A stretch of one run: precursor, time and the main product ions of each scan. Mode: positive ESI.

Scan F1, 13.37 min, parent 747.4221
360.959; 0.41
463.082; 0.53
465.138; 0.65
466.058; 0.39
492.053; 0.36
507.031; 0.54
550.678; 0.36
586.398; 0.39
589.272; 0.48
663.334; 0.45
667.959; 0.38
672.358; 0.45
691.527; 0.46
709.680; 0.68
713.483; 0.64
714.310; 0.81
714.565; 0.35
714.961; 1.00
717.460; 0.39
729.422; 0.48
730.474; 0.58
745.454; 0.91

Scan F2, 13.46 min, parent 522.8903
161.051; 0.03
176.835; 0.08
184.991; 0.03
188.835; 0.07
268.223; 0.04
269.321; 0.05
270.195; 0.45
271.232; 0.13
272.116; 0.11
282.959; 0.05
284.897; 0.03
298.209; 1.00
298.892; 0.06
299.319; 0.13
315.209; 0.03
382.209; 0.05
421.967; 0.04
430.685; 0.08
433.209; 0.03
478.022; 0.05
478.897; 0.05
505.056; 0.09

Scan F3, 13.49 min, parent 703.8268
327.022; 0.54
430.439; 0.31
462.760; 1.00
463.804; 0.36
508.889; 0.48
517.183; 0.34
536.805; 0.63
537.097; 0.41
537.657; 0.37
548.241; 0.32
574.428; 0.32
587.209; 0.64
601.366; 0.34
605.182; 0.38
617.132; 0.41
635.128; 0.51
645.423; 0.50
667.413; 0.49
669.336; 0.49
685.332; 0.33
687.381; 0.89
702.321; 0.69

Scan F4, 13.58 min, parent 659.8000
217.897; 0.30
221.094; 0.28
227.084; 0.33
256.053; 0.48
317.740; 0.55
377.084; 0.32
404.938; 0.31
438.991; 0.33
459.049; 0.35
473.334; 0.36
477.990; 0.29
489.155; 0.81
497.036; 0.41
501.084; 0.28
515.240; 0.40
532.804; 0.80
576.902; 0.53
577.311; 0.43
579.408; 0.50
586.272; 0.45
641.300; 1.00
643.361; 0.33

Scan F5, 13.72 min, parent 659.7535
335.925; 0.80
339.960; 0.54
348.085; 0.35
367.116; 0.59
383.022; 0.58
384.929; 0.45
405.085; 0.96
448.959; 0.56
457.178; 0.38
513.400; 0.51
514.398; 0.58
533.053; 0.37
555.459; 0.39
570.259; 0.83
571.431; 0.53
577.074; 1.00
586.272; 0.33
601.303; 0.85
640.702; 0.33
641.137; 0.33
641.347; 0.48
642.334; 0.67

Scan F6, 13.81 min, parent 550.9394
207.011; 0.06
266.022; 0.05
284.240; 0.08
284.746; 0.07
298.162; 1.00
299.177; 0.18
392.928; 0.10
393.218; 0.06
399.118; 0.11
406.136; 0.10
452.245; 0.09
466.980; 0.07
468.953; 0.05
477.273; 0.09
479.366; 0.04
489.303; 0.05
491.084; 0.07
504.199; 0.06
504.898; 0.08
505.194; 0.23
507.304; 0.04
535.397; 0.05

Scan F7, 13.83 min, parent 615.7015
322.022; 0.05
322.959; 0.05
330.952; 0.05
335.015; 0.20
361.053; 0.04
377.993; 0.05
423.178; 0.05
470.960; 0.11
479.272; 0.06
513.334; 0.09
525.313; 0.06
527.241; 0.06
533.233; 0.06
533.558; 0.06
534.337; 0.11
557.311; 1.00
558.303; 0.47
559.241; 0.06
571.287; 0.16
572.312; 0.08
587.516; 0.08
599.332; 0.10

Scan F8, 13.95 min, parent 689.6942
282.803; 0.37
349.772; 0.53
376.033; 0.63
399.045; 0.25
404.961; 0.32
447.275; 0.26
462.241; 0.32
504.368; 0.22
517.383; 0.44
522.179; 0.47
577.209; 0.33
588.178; 0.37
606.961; 0.24
607.339; 0.61
632.438; 0.24
653.421; 0.42
660.555; 0.51
668.366; 0.74
670.302; 0.29
670.559; 0.38
671.348; 1.00
672.301; 0.27

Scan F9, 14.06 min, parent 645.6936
280.834; 0.28
300.213; 0.46
301.795; 0.26
331.022; 0.26
360.178; 0.46
364.991; 0.34
443.116; 0.24
459.073; 0.33
474.366; 0.24
477.056; 0.56
489.116; 0.33
502.272; 0.32
532.241; 0.29
557.147; 0.54
561.830; 0.52
563.261; 0.60
565.236; 0.86
586.116; 0.52
602.241; 0.24
609.366; 0.24
611.298; 0.76
627.224; 1.00

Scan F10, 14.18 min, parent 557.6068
266.959; 0.37
269.054; 0.15
300.866; 0.21
302.871; 0.15
303.216; 0.07
321.074; 0.03
370.990; 0.09
427.089; 0.33
431.959; 0.26
443.084; 0.26
475.240; 0.13
475.953; 0.07
520.240; 0.28
538.517; 1.00
539.330; 1.00
540.335; 0.24

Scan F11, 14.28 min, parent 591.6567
212.178; 0.16
224.053; 0.19
265.021; 0.14
291.990; 0.17
307.147; 0.30
307.957; 0.14
334.146; 0.22
334.341; 0.18
338.022; 0.43
419.115; 0.18
440.240; 0.14
507.522; 0.29
509.129; 1.00
510.240; 0.21
529.334; 0.34
532.803; 0.19
544.178; 0.15
547.209; 0.43
572.486; 0.77
573.060; 0.63
574.334; 0.48
575.396; 0.14

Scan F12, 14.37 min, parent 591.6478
235.030; 0.27
254.959; 0.23
355.962; 0.29
358.945; 1.00
365.116; 0.32
402.897; 0.22
418.996; 0.38
447.084; 0.47
453.365; 0.34
464.216; 0.32
505.178; 0.24
509.142; 0.65
510.210; 0.49
511.222; 0.36
515.240; 0.27
516.366; 0.28
528.210; 0.24
544.960; 0.24
549.116; 0.42
572.741; 0.35
572.996; 0.47
573.375; 0.25

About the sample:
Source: Fungi
Instrument: amaZon X
Preparation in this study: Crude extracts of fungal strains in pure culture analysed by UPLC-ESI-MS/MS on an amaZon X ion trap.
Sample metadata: setting: root endosphere isolate; method: UPLC-ESI-MS/MS, amaZon X; material: crude extract of pure fungal culture
Project: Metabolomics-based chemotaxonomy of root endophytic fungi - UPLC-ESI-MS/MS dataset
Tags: Endophytes, Fungi
